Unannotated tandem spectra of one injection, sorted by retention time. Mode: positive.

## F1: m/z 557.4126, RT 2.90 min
557.4147;10000
548.8973;1074
374.0979;983
373.0985;896
372.0982;825
358.0683;757
356.0670;498
282.0471;401
497.2567;390
224.0651;362
133.0853;333
283.0536;327
357.0726;320
59.0626;292
540.4275;278
225.0621;267
549.4018;260
177.1087;255
279.0964;241
522.4655;222
356.0815;220
89.0600;212
371.0976;193
453.2090;189
284.0630;187
223.0555;182
269.0096;182
497.1639;180

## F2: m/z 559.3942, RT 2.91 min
559.3972;10000
59.0624;1102
499.2162;200
373.0964;123
374.0915;67
524.4353;57
477.2302;55

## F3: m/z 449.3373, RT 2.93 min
449.3382;10000
59.0616;2798
414.3436;232
81.0682;206

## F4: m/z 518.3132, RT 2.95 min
381.3000;10000
159.0641;6597
441.3189;3591
501.3408;1484
265.2501;717
483.3728;488

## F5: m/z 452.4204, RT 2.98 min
336.3304;10000
435.3607;4492
308.2971;3733
434.4007;3315
239.1455;3040
336.3076;2181
100.1126;2061
435.3434;1953
399.3347;1122
351.1260;1052
174.0511;988
173.0712;985
133.0825;863
434.4151;780
379.3280;729
379.3555;729
102.1241;567
100.0777;562
308.2807;493

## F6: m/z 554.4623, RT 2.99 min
554.4620;10000
371.0991;8647
355.0688;4810
537.4355;3401
223.0631;1748
281.0525;1357
266.9985;1228
537.1491;922
207.0317;671
327.2037;398
519.1393;391
297.0801;379

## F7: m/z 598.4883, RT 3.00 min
598.4925;10000
325.2139;2351
581.4589;1525
269.1537;916
431.2610;876
375.2006;794
581.4288;461
175.1110;447
177.1107;307
487.3130;302
281.1479;288
133.0845;243
343.3177;239
89.0581;173
371.2284;173
538.1949;163
319.1316;146
581.5112;141
358.2971;140
303.2850;136
213.0876;131

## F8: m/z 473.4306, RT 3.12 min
88.1128;10000
59.0627;2557
413.2505;1590
413.2809;1357
88.0733;725
195.1226;560
455.3642;488
424.3675;472

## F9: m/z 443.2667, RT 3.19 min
443.2635;10000
309.2091;5435
323.2256;4917
383.2438;2031
341.2382;247
327.2220;233

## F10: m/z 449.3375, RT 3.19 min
367.2805;10000
449.3400;7432
389.2620;4065
59.0630;3018
104.9935;1470
315.2307;806

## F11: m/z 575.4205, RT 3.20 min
575.4169;10000
387.3022;1420
280.1601;1254
279.1579;1228
517.3658;903
149.0233;649
59.0627;576
205.0856;491
499.3583;473
310.2725;305
206.0876;286
499.3794;247
150.0271;176
539.3349;110
149.0739;82
297.1906;82
100.1153;59

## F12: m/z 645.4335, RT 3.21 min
301.1404;10000
645.4338;3201
367.2841;1847
301.0773;446

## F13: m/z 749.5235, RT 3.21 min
749.5247;10000
689.4982;7437
465.2486;2106
615.4677;1283
405.2289;546
391.2139;499
629.4753;498
367.2798;320

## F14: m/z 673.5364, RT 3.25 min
329.2406;10000
673.5307;8555
367.2815;1865
389.2621;673

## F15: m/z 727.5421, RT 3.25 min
667.5157;10000
443.2677;1685
727.5400;1349
309.2081;1232
383.2489;666

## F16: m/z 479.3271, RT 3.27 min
479.3268;10000
59.0629;1157
88.1133;809
309.2095;593
253.2628;494
419.2311;406
443.1953;256
383.2601;238
226.2166;229
367.1683;199
443.2693;183
254.2724;181
338.2834;174
89.1139;169
227.2230;148
462.2555;133
419.3218;126
443.2428;110
391.2851;107
441.1994;93
369.1698;89
167.0313;87
444.3522;85
149.0211;85
461.3802;66
421.3459;63
419.2025;63
413.2701;63

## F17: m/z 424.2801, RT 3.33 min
424.2824;10000
237.1492;5483
323.2250;4260
308.2933;1875
406.4152;1477
383.2513;928
266.1529;886
335.3466;746
100.1122;686
222.1276;607
351.3348;533
265.1512;432
96.9920;398
282.1417;265
239.1623;264
341.2313;245
378.2743;221

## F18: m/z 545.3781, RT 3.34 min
545.3832;10000
415.3185;6216
527.3743;3911
414.3203;1337
336.2937;784
413.3203;592
337.2921;539
338.2957;372

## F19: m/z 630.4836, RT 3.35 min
630.4897;10000
413.3180;2303
543.3867;1659
88.1136;1120
525.3560;507
525.3758;411
467.3684;233
286.1704;162
285.1734;162
595.4365;161
336.3000;159
613.4276;148
149.0777;135
413.3587;128
571.3191;114
570.2380;114
531.0458;110
531.4005;110

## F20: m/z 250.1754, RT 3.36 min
250.1794;10000
215.1209;1569
233.1453;1005
232.0797;1003
223.0147;983
95.0849;641
157.1147;619
88.1066;618
120.0863;361

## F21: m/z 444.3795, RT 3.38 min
444.3806;10000
59.0622;2734
212.0968;560
318.1238;309
311.3000;262
105.0347;212
234.1868;152
427.3351;137
427.2593;137
363.2802;126
88.1156;124
324.2380;119
310.2256;116
185.1095;112

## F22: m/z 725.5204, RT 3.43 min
725.5186;10000
335.1235;1782
413.2638;1422
717.0039;649
133.0835;214
177.1089;161
335.2667;117
723.2205;114
717.5082;110
381.2998;107
665.2090;100
89.0593;99
665.5027;94
367.2810;92
221.1369;92
341.3470;76

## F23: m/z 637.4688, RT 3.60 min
637.4649;10000
628.9589;1025
133.0832;468
177.1127;388
89.0605;272
341.3554;267
502.8294;243
413.2671;171
635.4348;152
413.2875;128
409.3081;97
131.0727;96
579.1947;87
295.1857;83
511.9257;82
59.0626;76
221.1369;71
628.9815;60
629.4433;60
619.4410;60
619.5464;60

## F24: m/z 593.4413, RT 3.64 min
593.4409;10000
584.9266;1437
585.4268;302
177.1110;291
133.0856;275
89.0588;262
341.3451;122
385.3645;84
450.2755;78
458.7892;75
221.1353;73
221.1414;73
576.4238;73
309.1963;72
591.5839;70
243.1568;65
552.2702;59

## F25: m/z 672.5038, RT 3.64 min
672.5013;10000
637.4699;3867
399.2352;2464
467.3710;2287
483.3718;1968
394.3002;1957
393.2994;1355
227.1264;1013
547.0236;939
381.2255;934
655.5062;549
559.0473;443
552.2701;366
655.4796;306
475.0209;305
301.1411;301
670.4669;245
335.3470;235
557.2983;213
171.1064;212
282.1158;212
589.1104;203
577.0826;190
518.9897;180
302.1493;176
295.2238;174

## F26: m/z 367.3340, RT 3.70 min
88.1123;10000
367.3339;3938
89.1160;3736
322.3090;1148
280.0942;426

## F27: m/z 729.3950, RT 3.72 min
729.4000;10000
712.5674;483
59.0647;483
339.2088;304
669.1875;207
339.2797;206
727.1969;172
693.3085;168
413.2729;163
632.5424;161
625.2969;160
585.3886;155
133.0843;154
711.4781;142
339.2333;118
693.2230;84
693.3419;84
589.2949;78
184.0801;65

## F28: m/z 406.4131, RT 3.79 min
406.4134;10000
100.1136;860
365.3305;710
389.3511;518
256.2609;421
371.2623;264
59.0617;149
371.2435;132
355.3254;129
281.0515;115
177.0869;114
271.0458;113
227.1270;77
389.2707;68
389.2902;68
371.3208;66
133.0717;66
149.0247;63
137.1302;60
72.0809;58

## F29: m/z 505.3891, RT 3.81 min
505.3887;10000
496.8738;3130
133.0839;633
362.2199;604
89.0595;477
177.1109;469
488.3657;370
370.7346;311
385.3757;278
199.1253;255
497.3679;232
221.1393;210
503.3014;172
397.2416;170
459.2764;158
155.1028;153
392.3016;140
503.7912;133

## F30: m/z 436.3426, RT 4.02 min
436.3471;10000
391.2853;2142
149.0225;1477
419.3651;1204
383.3319;728
377.1269;439
365.3228;381
279.1595;349
167.0341;273
419.3149;174
261.0428;161
401.3325;151
376.2834;108
401.3453;107
100.1123;100
113.1329;88
261.1477;86

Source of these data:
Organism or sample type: Aedes albopictus
Study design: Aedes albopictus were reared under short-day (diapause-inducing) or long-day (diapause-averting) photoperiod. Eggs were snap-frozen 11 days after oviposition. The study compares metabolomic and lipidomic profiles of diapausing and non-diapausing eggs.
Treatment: short day photoperiod (8h light:16h dark), diapause
Material: eggs
Method: QTOF positive mode
Time: 11 days post-oviposition
Study: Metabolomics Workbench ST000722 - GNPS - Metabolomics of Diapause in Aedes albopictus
